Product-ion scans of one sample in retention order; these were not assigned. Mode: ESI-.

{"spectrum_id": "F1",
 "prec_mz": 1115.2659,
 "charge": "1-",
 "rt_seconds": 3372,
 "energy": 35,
 "mz_values": [1098.2357],
 "intensity_values": [9999]}

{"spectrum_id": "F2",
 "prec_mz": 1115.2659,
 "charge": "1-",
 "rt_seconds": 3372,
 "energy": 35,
 "mz_values": [557.1661],
 "intensity_values": [9999]}

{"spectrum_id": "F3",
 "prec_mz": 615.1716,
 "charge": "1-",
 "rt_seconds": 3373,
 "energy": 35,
 "mz_values": [571.1962,554.2568,553.1669,513.1821,509.3101,472.2518,471.1917,470.2289,469.2144,452.2870,451.2495,428.3322,427.2282,425.2326,389.1415,349.2073,325.1380,307.2321],
 "intensity_values": [1021,643,1631,2583,1277,2976,8598,2241,9999,682,2680,1086,4555,1368,718,650,852,1782]}

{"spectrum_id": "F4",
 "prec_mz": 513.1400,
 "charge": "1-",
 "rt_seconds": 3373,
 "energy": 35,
 "mz_values": [469.2821,349.1829,325.1974,162.9676],
 "intensity_values": [3300,9999,559,3816]}

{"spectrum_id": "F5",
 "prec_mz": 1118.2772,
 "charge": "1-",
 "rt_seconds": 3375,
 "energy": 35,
 "mz_values": [942.4425],
 "intensity_values": [9999]}

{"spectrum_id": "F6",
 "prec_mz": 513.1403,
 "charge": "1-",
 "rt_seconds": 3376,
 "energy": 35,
 "mz_values": [469.2957,367.1733,349.1603,325.2265,162.9594],
 "intensity_values": [3549,218,9999,578,4445]}

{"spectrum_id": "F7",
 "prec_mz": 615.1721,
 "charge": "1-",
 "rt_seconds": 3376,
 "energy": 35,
 "mz_values": [554.3297,553.2809,514.2744,513.1460,510.2567,509.2499,472.2386,471.1390,470.2439,469.2243,452.2423,451.1957,428.3113,427.2043,425.2100,349.1763,325.1091,307.1000],
 "intensity_values": [1455,2062,1666,2370,1161,1680,4406,9999,4528,9853,1029,2210,3515,3828,1625,917,825,2502]}

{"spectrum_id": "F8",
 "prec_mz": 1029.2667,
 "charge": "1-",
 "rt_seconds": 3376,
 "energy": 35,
 "mz_values": [985.4073,824.9229,788.2721,786.0321],
 "intensity_values": [5073,3152,9999,7807]}

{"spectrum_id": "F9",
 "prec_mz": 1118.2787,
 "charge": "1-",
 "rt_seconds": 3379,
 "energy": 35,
 "mz_values": [1082.6122,763.3899],
 "intensity_values": [4101,9999]}

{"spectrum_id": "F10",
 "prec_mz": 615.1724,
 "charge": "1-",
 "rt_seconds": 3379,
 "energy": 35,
 "mz_values": [571.2599,555.2359,553.2545,513.3192,509.3500,471.1583,469.2794,451.2798,427.2904,425.1934,389.2708,367.1228,349.1497,325.1130,307.0536,304.9337],
 "intensity_values": [323,270,1700,1893,2044,8612,9999,2020,4240,1448,374,245,918,807,1638,262]}

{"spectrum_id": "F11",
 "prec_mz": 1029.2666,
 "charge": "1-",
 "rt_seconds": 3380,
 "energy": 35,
 "mz_values": [824.4210],
 "intensity_values": [9999]}

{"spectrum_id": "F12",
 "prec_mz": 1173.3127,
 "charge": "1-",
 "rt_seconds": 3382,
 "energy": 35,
 "mz_values": [1087.0526,1085.1558],
 "intensity_values": [6528,9999]}

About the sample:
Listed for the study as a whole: Petroselinum crispum, blank sample
Instrument: LTQ-FT (Thermo Fisher Scientific)
Sample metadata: tissue: shoot; treatment: cultivation shelf grown; organism: Petroselinum crispum
Title: LC-MS analysis of parsley
